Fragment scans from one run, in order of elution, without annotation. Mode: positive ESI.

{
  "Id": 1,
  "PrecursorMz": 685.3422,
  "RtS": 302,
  "ms2": [[685.3408, 100], [413.1769, 7], [433.2550, 7], [683.3962, 7], [123.0432, 6], [644.8128, 6], [682.3927, 6], [294.1062, 5], [665.4045, 5], [417.1997, 5], [107.0842, 5], [319.1545, 5], [435.2387, 5], [317.1737, 5], [236.0473, 5], [376.2490, 5], [208.1283, 5], [395.1653, 5]]
}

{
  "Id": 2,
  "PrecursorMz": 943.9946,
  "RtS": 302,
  "ms2": [[943.9911, 100], [388.9313, 63], [631.4200, 29], [323.1240, 29], [402.1589, 27], [686.1994, 27], [607.2953, 27], [115.0447, 26], [365.0421, 25], [687.3312, 25], [137.0621, 25], [175.0764, 25], [535.2790, 24], [607.2610, 24], [523.3287, 24], [723.7724, 24], [203.0631, 23], [710.4647, 23]]
}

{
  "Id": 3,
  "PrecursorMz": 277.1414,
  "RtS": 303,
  "ms2": [[277.1393, 100], [232.1376, 14], [147.1150, 14], [235.1279, 13], [211.2032, 13], [265.1297, 13], [196.0908, 12], [119.0907, 12], [234.1158, 12], [161.1501, 11], [211.9906, 11], [232.2104, 11], [221.0302, 10], [171.1044, 9], [83.0491, 9], [155.1115, 9], [239.2627, 9], [179.1020, 9]]
}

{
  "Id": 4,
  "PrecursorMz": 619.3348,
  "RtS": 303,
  "ms2": [[617.3643, 100], [201.1136, 89], [529.2616, 77], [183.1060, 76], [401.2190, 72], [402.2190, 69], [129.0579, 66], [602.3596, 64], [617.3063, 64], [573.2969, 61], [530.2597, 56], [130.0524, 53], [333.1752, 52], [614.2257, 52], [111.0456, 49], [502.2297, 49], [205.0932, 48], [307.1527, 48]]
}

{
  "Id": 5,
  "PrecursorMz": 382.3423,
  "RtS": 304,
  "ms2": [[382.3419, 100], [348.2896, 52], [125.0982, 33], [288.1638, 33], [245.0198, 30], [134.1029, 29], [313.2095, 28], [109.1099, 27], [248.1669, 27], [205.0543, 27], [214.1258, 27], [129.1144, 26], [337.7059, 26], [137.0948, 25], [151.1121, 25], [147.1194, 25], [303.2725, 25], [209.0769, 24]]
}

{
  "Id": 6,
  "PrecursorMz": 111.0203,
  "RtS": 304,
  "ms2": [[101.0169, 100], [97.0088, 76], [100.0092, 71], [111.0204, 67], [88.0052, 55], [88.0183, 41], [84.9479, 16]]
}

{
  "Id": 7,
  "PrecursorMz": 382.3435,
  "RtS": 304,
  "ms2": [[382.3473, 100], [238.2172, 33], [320.2543, 23], [155.1263, 23], [171.0055, 23], [85.0653, 22], [332.1661, 22], [269.0816, 21], [349.3003, 21], [99.0463, 21], [306.1281, 21], [217.1095, 21], [295.1448, 21], [153.0935, 20], [365.2388, 20], [365.6776, 20], [177.1073, 19], [248.1105, 19]]
}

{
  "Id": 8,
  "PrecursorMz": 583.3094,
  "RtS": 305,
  "ms2": [[583.3178, 100], [537.2565, 37], [581.3062, 34], [324.1840, 32], [293.2128, 31], [339.2071, 31], [319.2116, 27], [564.1748, 27], [313.1391, 26], [337.1283, 25], [420.1890, 25], [143.1062, 25], [238.0852, 24], [245.1444, 24], [581.3288, 24], [264.1617, 23], [376.2608, 23], [221.1367, 23]]
}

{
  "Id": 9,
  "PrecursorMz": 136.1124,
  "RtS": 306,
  "ms2": [[136.1120, 100], [134.1007, 6]]
}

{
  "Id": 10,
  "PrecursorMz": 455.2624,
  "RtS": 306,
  "ms2": [[455.2601, 100], [453.2327, 57], [453.1740, 55], [117.0687, 44], [218.1167, 43], [373.2059, 43], [316.6922, 43], [207.1162, 42], [239.1263, 42], [149.0910, 41], [190.0598, 41], [325.1488, 41], [357.1988, 41], [437.2901, 41], [279.0712, 40], [191.1561, 39], [209.1490, 39], [383.2770, 38]]
}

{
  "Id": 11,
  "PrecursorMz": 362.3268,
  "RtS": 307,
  "ms2": [[362.3265, 100], [125.0938, 10], [96.0527, 9], [121.1104, 9], [275.0826, 9], [277.2232, 9], [209.0482, 9], [145.1035, 8], [241.1073, 8], [335.9383, 8], [237.1067, 8], [281.1897, 8], [109.0622, 8], [135.1190, 8], [120.1072, 8], [185.1342, 8], [116.0674, 8], [138.0543, 7]]
}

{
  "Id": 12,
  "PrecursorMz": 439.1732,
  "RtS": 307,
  "ms2": [[439.1776, 100], [223.1182, 27], [338.3025, 24], [437.2547, 24], [335.0743, 20], [424.3115, 19], [145.0340, 17], [193.0511, 17], [249.1493, 17], [285.1347, 17], [382.2140, 17], [157.0784, 17], [199.1235, 17], [133.1046, 16], [317.2768, 16], [423.2463, 16], [165.0005, 16], [263.1554, 16]]
}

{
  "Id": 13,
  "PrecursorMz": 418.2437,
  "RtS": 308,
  "ms2": [[201.1091, 100], [273.1758, 77], [401.2158, 68], [418.2436, 67], [399.2366, 55], [229.0862, 41], [124.0897, 38], [297.1725, 37], [292.1574, 35], [401.2817, 34], [101.0649, 34], [187.0863, 33], [223.1198, 33], [171.0991, 32], [253.0662, 32], [416.1804, 32], [263.0663, 31], [159.0802, 31]]
}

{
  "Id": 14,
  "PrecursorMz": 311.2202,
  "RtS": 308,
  "ms2": [[224.9293, 100], [309.2081, 80], [246.0990, 77], [239.0874, 71], [220.1317, 68], [83.0890, 67], [217.0979, 67], [206.9930, 65], [274.1492, 64], [181.0517, 60], [173.0233, 59], [248.2141, 58], [292.2731, 58], [229.0883, 57], [201.1253, 56], [268.9185, 56], [265.1395, 55], [294.2294, 53]]
}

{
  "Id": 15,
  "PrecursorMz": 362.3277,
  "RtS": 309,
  "ms2": [[362.3300, 100], [273.1419, 15], [269.1144, 13], [142.1294, 13], [351.1798, 13], [121.1039, 12], [162.1117, 11], [344.2365, 11], [158.9622, 11], [177.0836, 10], [241.0363, 10], [326.2335, 10], [136.9435, 10], [265.1440, 10], [235.1006, 9], [299.1968, 9], [213.1630, 9], [214.0560, 9]]
}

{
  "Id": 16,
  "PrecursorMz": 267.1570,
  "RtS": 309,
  "ms2": [[267.1599, 100], [218.0873, 54], [208.0969, 47], [215.0997, 46], [221.1428, 46], [237.1435, 44], [249.1398, 44], [173.0940, 43], [177.0651, 37], [226.0919, 37], [112.1220, 36], [215.1785, 34], [175.0739, 33], [245.9679, 32], [205.2016, 29], [261.2072, 25], [255.0139, 22], [183.1438, 18]]
}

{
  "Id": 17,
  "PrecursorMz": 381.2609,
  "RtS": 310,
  "ms2": [[381.2604, 100], [379.2082, 30], [289.0970, 25], [361.1514, 24], [145.1034, 24], [249.1555, 21], [276.2059, 21], [348.1169, 21], [153.1226, 21], [215.0733, 21], [306.0933, 20], [181.0703, 19], [263.0856, 19], [305.1887, 19], [321.2166, 19], [195.0638, 19], [284.9095, 19], [295.2098, 18]]
}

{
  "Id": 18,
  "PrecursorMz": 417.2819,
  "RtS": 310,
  "ms2": [[417.2780, 100], [415.2457, 20], [111.0477, 19], [401.2274, 18], [415.3061, 14], [401.2678, 14], [328.1665, 14], [338.2877, 13], [370.6648, 13], [216.9394, 12], [241.1072, 12], [169.1006, 11], [249.1774, 11], [165.1257, 11], [227.1248, 11], [175.0843, 10], [415.1455, 10], [183.1141, 10]]
}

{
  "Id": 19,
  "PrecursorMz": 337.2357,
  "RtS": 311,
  "ms2": [[337.2321, 100], [335.2215, 31], [264.1293, 18], [139.0850, 18], [264.0840, 18], [321.2737, 18], [296.1783, 17], [328.6570, 17], [270.1338, 17], [221.0864, 16], [171.0315, 16], [335.1974, 16], [119.0885, 15], [205.1388, 15], [125.0937, 15], [278.1541, 15], [248.1261, 14], [315.1779, 14]]
}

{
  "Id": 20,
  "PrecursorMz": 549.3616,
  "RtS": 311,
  "ms2": [[549.3616, 100], [547.3640, 13], [547.2997, 7], [292.1979, 6], [276.0768, 6], [345.2102, 6], [390.2511, 6], [166.0809, 6], [209.1228, 6], [351.2130, 6], [193.1117, 6], [218.1605, 6], [322.1552, 6], [507.8693, 6], [205.0885, 6], [213.1483, 6], [267.1547, 6], [521.7637, 6]]
}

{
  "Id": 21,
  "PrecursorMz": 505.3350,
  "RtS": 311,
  "ms2": [[505.3381, 100], [503.2931, 28], [503.3332, 14], [446.1107, 12], [463.2262, 12], [127.0826, 12], [503.5415, 12], [187.1024, 12], [459.3031, 12], [377.1374, 11], [490.3651, 11], [321.1130, 11], [169.0487, 11], [279.1806, 11], [380.2396, 11], [420.2336, 11], [123.0431, 10], [133.1022, 10]]
}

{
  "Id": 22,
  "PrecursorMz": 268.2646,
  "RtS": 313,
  "ms2": [[268.2645, 100], [186.0749, 7], [96.0936, 7], [214.1491, 7], [131.0894, 7], [149.0642, 7], [255.0869, 7], [99.0740, 6], [161.0946, 6], [95.0857, 6], [137.0599, 6], [110.1122, 5], [158.0851, 5], [211.2031, 5], [247.9005, 3], [133.0265, 3], [138.9114, 2], [173.1279, 2]]
}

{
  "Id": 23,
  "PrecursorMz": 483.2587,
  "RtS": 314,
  "ms2": [[483.2609, 100], [481.2533, 12], [481.3147, 12], [267.1182, 11], [239.1229, 10], [371.2360, 10], [183.1033, 10], [137.0995, 9], [157.0833, 9], [255.0932, 9], [301.0757, 9], [363.1436, 9], [183.1518, 9], [89.0595, 9], [125.0982, 9], [223.0973, 9], [91.0539, 9], [464.3179, 9]]
}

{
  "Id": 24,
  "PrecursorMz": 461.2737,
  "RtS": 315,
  "ms2": [[199.1335, 100], [227.1276, 94], [273.1718, 93], [393.2989, 79], [245.1383, 77], [443.2620, 59], [107.0883, 53], [459.2641, 52], [425.2343, 41], [392.2157, 40], [268.1618, 39], [217.1463, 38], [391.1483, 38], [378.1587, 37], [323.1671, 37], [355.1141, 37], [156.0772, 36], [195.0999, 35]]
}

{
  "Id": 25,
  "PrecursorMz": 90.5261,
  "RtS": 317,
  "ms2": [[88.0242, 100], [79.0166, 86]]
}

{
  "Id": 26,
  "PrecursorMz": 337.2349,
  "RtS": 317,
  "ms2": [[337.2322, 100], [335.2227, 28], [149.0593, 18], [97.1049, 16], [185.1395, 15], [273.2173, 14], [153.1275, 13], [297.1621, 12], [179.1100, 12], [321.1916, 12], [320.2280, 12], [235.0394, 11], [150.0547, 11], [204.1082, 11], [293.2162, 11], [308.1965, 11], [275.1947, 10], [299.1621, 10]]
}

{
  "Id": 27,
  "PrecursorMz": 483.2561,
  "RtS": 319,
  "ms2": [[483.2571, 100], [311.1248, 16], [481.2855, 10], [176.0759, 7], [123.1205, 7], [364.2138, 7], [385.2030, 6], [146.0880, 6], [466.2625, 6], [181.9954, 6], [468.3362, 6], [365.1792, 6], [460.1204, 6], [469.2626, 6], [283.1586, 6], [429.3151, 6], [222.1470, 6], [335.2745, 6]]
}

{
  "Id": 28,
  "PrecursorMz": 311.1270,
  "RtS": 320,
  "ms2": [[311.1275, 100], [268.2665, 20], [142.9408, 19], [309.1649, 11], [299.1620, 9], [309.1990, 8], [160.0152, 7], [207.1332, 7], [112.0734, 7], [81.0678, 6], [247.1802, 6], [292.2252, 6], [295.2063, 6], [300.1473, 6], [93.0723, 6], [226.9274, 6], [239.8695, 6], [293.1956, 6]]
}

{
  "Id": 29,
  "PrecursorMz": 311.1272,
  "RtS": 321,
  "ms2": [[311.1272, 100], [142.9399, 18], [121.1005, 6], [205.1189, 5], [263.2180, 5], [246.1738, 5], [197.0423, 5], [173.0573, 5], [103.1220, 5], [309.1994, 5], [167.1755, 5], [198.1950, 5], [141.0944, 5], [207.2536, 5], [229.1003, 5], [268.2549, 5], [293.1788, 5], [195.1472, 4]]
}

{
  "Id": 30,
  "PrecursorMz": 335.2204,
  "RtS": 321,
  "ms2": [[335.2218, 100], [149.0958, 35], [253.2086, 31], [307.1319, 31], [317.1278, 30], [147.0711, 29], [177.0465, 28], [237.1648, 28], [143.1047, 28], [333.1643, 27], [183.0037, 24], [245.0728, 24], [315.1250, 24], [319.1725, 24], [122.0364, 22], [271.1390, 22], [278.0878, 22], [85.0617, 20]]
}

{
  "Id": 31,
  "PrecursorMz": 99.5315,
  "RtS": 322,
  "ms2": [[79.0149, 100], [97.0108, 93], [80.9944, 80]]
}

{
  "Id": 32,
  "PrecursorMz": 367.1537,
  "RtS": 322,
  "ms2": [[367.1532, 100], [365.1360, 10], [365.2269, 9], [166.9748, 8], [245.1511, 7], [365.1932, 5], [168.9747, 4], [247.1335, 4], [109.1008, 4], [232.1075, 4], [151.0683, 4], [318.1814, 4], [327.1580, 4], [171.1045, 3], [245.0822, 3], [314.0697, 3], [347.2561, 3], [249.2216, 3]]
}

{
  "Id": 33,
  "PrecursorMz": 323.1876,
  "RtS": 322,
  "ms2": [[183.1749, 100], [321.2022, 65], [176.0831, 56], [95.0849, 37], [165.1635, 36], [109.1018, 23], [184.1758, 22], [189.0890, 19], [177.0928, 19], [133.0658, 19], [161.0643, 15], [201.0927, 15], [163.0100, 15], [223.0766, 15], [217.1038, 14], [260.2013, 14], [290.1539, 14], [151.0903, 13]]
}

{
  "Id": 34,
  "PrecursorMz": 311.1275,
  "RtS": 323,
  "ms2": [[311.1252, 100], [142.9394, 64], [299.1073, 32], [155.1066, 30], [277.2138, 29], [294.2328, 28], [309.2493, 27], [297.1451, 26], [157.0983, 26], [259.0821, 26], [108.0482, 25], [211.1628, 25], [268.2608, 25], [245.1913, 24], [281.1563, 24], [149.1274, 23], [255.1855, 23], [309.1408, 21]]
}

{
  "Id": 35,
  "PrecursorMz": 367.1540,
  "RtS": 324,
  "ms2": [[367.1543, 100], [166.9765, 17], [365.2290, 10], [245.1444, 6], [277.2156, 4], [249.1523, 3], [101.0649, 3], [365.1291, 3], [167.9844, 3], [207.1361, 3], [322.1696, 3], [347.2299, 3], [303.2448, 3], [210.0796, 3], [265.1102, 3], [276.1530, 3], [177.0914, 3], [153.1299, 2]]
}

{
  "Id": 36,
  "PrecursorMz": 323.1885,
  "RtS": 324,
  "ms2": [[183.1750, 100], [95.0850, 45], [321.2031, 33], [99.1176, 28], [161.0617, 20], [109.1017, 19], [113.1315, 19], [83.0864, 17], [185.0934, 17], [182.0599, 17], [161.0971, 16], [110.1038, 14], [85.1020, 14], [175.0712, 14], [217.1183, 14], [263.1275, 14], [184.1912, 14], [176.0863, 13]]
}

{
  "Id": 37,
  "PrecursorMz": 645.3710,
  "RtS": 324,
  "ms2": [[183.1758, 100], [95.0842, 50], [324.1875, 28], [184.1794, 25], [335.2162, 24], [643.3719, 23], [397.2144, 20], [183.2083, 19], [466.2066, 19], [169.1213, 19], [175.0764, 18], [435.1532, 18], [323.2179, 18], [166.9722, 17], [308.2384, 17], [415.2550, 17], [437.2149, 17], [599.2935, 17]]
}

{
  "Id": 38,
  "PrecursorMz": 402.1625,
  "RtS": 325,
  "ms2": [[379.1483, 100], [160.9582, 58], [178.9682, 55], [361.1370, 45], [109.1037, 42], [196.9811, 41], [275.1474, 41], [397.1547, 36], [275.1716, 31], [149.0277, 31], [385.1732, 31], [257.1418, 29], [356.1123, 28], [215.2017, 27], [238.1189, 26], [380.1495, 26], [132.0687, 25], [184.1767, 25]]
}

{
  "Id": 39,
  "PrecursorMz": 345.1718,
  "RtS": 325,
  "ms2": [[163.0045, 100], [345.1705, 15], [164.9990, 10], [144.9919, 9], [164.0080, 8], [223.1720, 7], [237.2290, 6], [308.1440, 6], [181.0489, 6], [324.1767, 6], [336.6570, 6], [343.1943, 6], [164.0278, 6], [123.0851, 6], [209.1171, 6], [325.2095, 6], [123.1160, 5], [227.1463, 5]]
}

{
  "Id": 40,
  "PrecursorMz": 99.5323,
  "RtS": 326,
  "ms2": [[82.0131, 100], [87.0054, 93], [88.0052, 91]]
}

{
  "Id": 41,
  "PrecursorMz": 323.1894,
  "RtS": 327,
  "ms2": [[183.1759, 100], [109.1038, 22], [165.1668, 19], [128.0808, 19], [219.0817, 18], [111.1169, 14], [161.1299, 14], [185.1882, 14], [99.1255, 14], [95.0848, 13], [110.1080, 13], [307.2574, 13], [99.1116, 13], [145.0603, 13], [167.0777, 13], [131.0848, 12], [163.1497, 12], [293.1753, 12]]
}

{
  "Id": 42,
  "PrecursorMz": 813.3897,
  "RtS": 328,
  "ms2": [[813.3865, 100], [811.4529, 24], [811.5369, 17], [525.2980, 13], [370.1977, 12], [810.3907, 12], [361.2348, 11], [667.3273, 11], [179.1554, 10], [381.2769, 10], [107.0657, 10], [275.1982, 10], [592.7928, 10], [667.3618, 10], [121.0688, 9], [253.1137, 9], [673.6211, 9], [176.0470, 9]]
}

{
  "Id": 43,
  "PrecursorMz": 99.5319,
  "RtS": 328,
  "ms2": [[88.0221, 100], [97.0148, 84], [90.9476, 80], [79.0202, 77]]
}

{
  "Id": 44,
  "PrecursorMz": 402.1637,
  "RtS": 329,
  "ms2": [[379.1446, 100], [196.9819, 80], [257.1422, 65], [361.1325, 48], [102.0698, 46], [189.0049, 46], [239.1295, 46], [337.3040, 45], [280.1594, 43], [341.1417, 42], [105.0326, 41], [397.1542, 41], [136.9202, 40], [145.1251, 40], [311.1280, 39], [381.2031, 39], [363.1248, 39], [327.1904, 38]]
}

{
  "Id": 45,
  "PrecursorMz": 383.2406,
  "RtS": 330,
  "ms2": [[383.2414, 100], [291.1960, 53], [282.2798, 37], [365.2284, 30], [345.1771, 29], [277.2224, 25], [165.0875, 24], [338.3367, 23], [153.1054, 23], [381.2626, 22], [193.1286, 22], [352.1913, 21], [372.2108, 21], [105.0714, 21], [139.0359, 21], [349.2097, 21], [265.2174, 21], [361.1895, 21]]
}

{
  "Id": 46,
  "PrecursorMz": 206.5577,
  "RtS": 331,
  "ms2": [[105.0339, 100], [195.0483, 63], [160.9922, 51], [179.0009, 33], [194.9749, 22], [186.0390, 21], [186.0777, 20], [161.9951, 19], [169.1032, 19], [137.9537, 18], [196.0435, 17], [161.0188, 17], [204.0473, 16], [106.0412, 15], [197.0133, 14], [116.9998, 13], [188.9912, 13], [150.0061, 12]]
}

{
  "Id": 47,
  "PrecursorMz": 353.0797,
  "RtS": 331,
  "ms2": [[311.1367, 100], [353.0786, 94], [351.2037, 94], [109.1079, 66], [99.0602, 56], [351.1536, 56], [99.0820, 53], [149.1323, 52], [169.1369, 52], [109.0746, 50], [189.1417, 50], [326.1615, 50], [351.2581, 48], [106.0365, 46], [267.0614, 45], [268.2661, 44], [327.1111, 44], [133.1046, 44]]
}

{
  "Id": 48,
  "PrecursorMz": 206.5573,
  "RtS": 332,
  "ms2": [[105.0349, 100], [195.0485, 72], [106.0370, 39], [197.0136, 21], [179.0027, 18], [204.0521, 18], [140.0607, 17], [160.9982, 17], [92.0880, 15], [164.1068, 15], [198.0211, 14], [97.0970, 13], [182.9685, 13], [203.0602, 13], [167.9972, 13], [189.1606, 13], [189.0977, 12], [195.0025, 12]]
}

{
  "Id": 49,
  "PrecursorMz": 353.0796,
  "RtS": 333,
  "ms2": [[353.0801, 100], [337.2779, 91], [351.2000, 54], [319.2256, 54], [241.1874, 51], [343.1881, 50], [224.1268, 50], [249.1113, 48], [99.0799, 47], [211.0671, 47], [274.0896, 47], [277.2485, 45], [251.0027, 44], [338.3423, 44], [261.2196, 43], [311.1311, 43], [293.2160, 42], [138.0190, 41]]
}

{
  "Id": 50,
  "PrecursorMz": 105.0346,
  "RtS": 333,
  "ms2": [[105.0342, 100], [95.0565, 20], [94.5178, 16], [77.0476, 13], [82.1771, 6], [100.5093, 4]]
}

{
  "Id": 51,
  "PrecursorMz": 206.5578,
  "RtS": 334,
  "ms2": [[105.0316, 100], [195.0516, 95], [204.0474, 37], [196.1242, 34], [201.7889, 30], [188.9992, 28], [169.9997, 24], [160.9929, 24], [177.0040, 23], [184.0929, 23], [203.0546, 23], [165.0924, 21], [133.1022, 20], [179.0048, 19], [139.9877, 18], [149.1297, 14], [188.8597, 12], [203.8949, 12]]
}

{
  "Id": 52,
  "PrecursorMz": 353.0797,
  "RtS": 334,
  "ms2": [[353.0756, 100], [351.2125, 57], [351.2526, 53], [319.2470, 42], [311.1237, 36], [303.2447, 34], [209.1661, 33], [223.1448, 33], [187.1487, 31], [299.1827, 31], [299.6717, 30], [97.0970, 29], [161.1324, 29], [269.1272, 29], [215.1404, 27], [265.1425, 27], [270.0814, 27], [283.0514, 27]]
}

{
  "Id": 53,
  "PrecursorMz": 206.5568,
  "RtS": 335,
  "ms2": [[195.0510, 100], [105.0311, 65], [125.9880, 65], [119.0582, 37], [165.1317, 37], [115.0789, 36], [139.1508, 34], [189.0924, 32], [123.0212, 32], [197.0144, 32], [141.0826, 30], [194.9693, 27], [196.9865, 16], [160.9911, 13], [194.1171, 8]]
}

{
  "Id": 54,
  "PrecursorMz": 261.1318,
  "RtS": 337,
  "ms2": [[261.1292, 100], [250.1553, 21], [254.9373, 21], [241.2771, 21], [221.1484, 16], [135.1119, 16], [203.1450, 13]]
}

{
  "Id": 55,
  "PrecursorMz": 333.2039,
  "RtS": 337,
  "ms2": [[149.0617, 100], [156.1119, 92], [265.0745, 74], [173.1383, 68], [331.2018, 67], [301.6767, 64], [304.1082, 63], [331.3104, 62], [315.1566, 61], [127.1095, 60], [151.0657, 60], [284.2748, 57], [268.1095, 56], [285.3025, 55], [107.0903, 54], [219.9101, 54], [245.0758, 53], [183.0790, 45]]
}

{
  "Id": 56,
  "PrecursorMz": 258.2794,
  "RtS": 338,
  "ms2": [[258.2784, 100], [235.1724, 16], [220.1167, 15], [176.0124, 15], [240.2566, 15], [151.1537, 14], [184.0712, 14], [229.1452, 13], [141.9323, 13], [185.0662, 13], [107.0841, 13], [236.1206, 12], [96.0877, 12], [220.9087, 12], [217.0829, 11], [126.9659, 10], [211.0613, 10], [213.1860, 10]]
}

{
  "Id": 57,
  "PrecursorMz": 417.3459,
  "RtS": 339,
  "ms2": [[417.3453, 100], [415.2641, 16], [399.2265, 6], [293.1311, 4], [403.2375, 4], [253.1358, 4], [254.1786, 4], [227.1292, 4], [228.1404, 4], [245.1351, 4], [183.1168, 4], [186.1157, 3], [125.0966, 3], [249.1870, 3], [239.1304, 3], [149.1298, 3], [392.2079, 3], [239.1705, 3]]
}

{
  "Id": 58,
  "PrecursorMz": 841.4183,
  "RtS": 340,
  "ms2": [[841.4185, 100], [839.4971, 14], [839.4300, 13], [417.3436, 12], [483.2651, 9], [770.3717, 8], [813.5807, 8], [183.1411, 8], [337.1008, 8], [323.1636, 7], [465.2705, 7], [413.2217, 7], [487.2371, 7], [838.8882, 7], [339.2621, 7], [433.7015, 7], [447.2653, 7], [729.4648, 7]]
}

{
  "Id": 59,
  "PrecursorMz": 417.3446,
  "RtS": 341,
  "ms2": [[417.3448, 100], [357.1465, 11], [415.2611, 10], [415.2762, 10], [399.3350, 9], [400.2517, 9], [133.1094, 7], [389.1205, 7], [149.1252, 6], [360.1428, 6], [175.0135, 6], [216.1344, 6], [413.4934, 6], [247.0774, 6], [283.0553, 6], [107.0535, 6], [224.0797, 5], [149.0571, 5]]
}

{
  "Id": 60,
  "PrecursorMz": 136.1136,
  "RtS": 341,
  "ms2": [[136.1125, 100], [95.0878, 10], [110.8466, 7], [92.1092, 7], [95.0179, 7], [117.9577, 6]]
}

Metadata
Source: Homo sapiens
MS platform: maXis
Extract: ethanol-water (1:1)
Material: phone surface swab
Method: maXis Impact, ESI positive
Time: 4 months after first collection (Time2)
Project: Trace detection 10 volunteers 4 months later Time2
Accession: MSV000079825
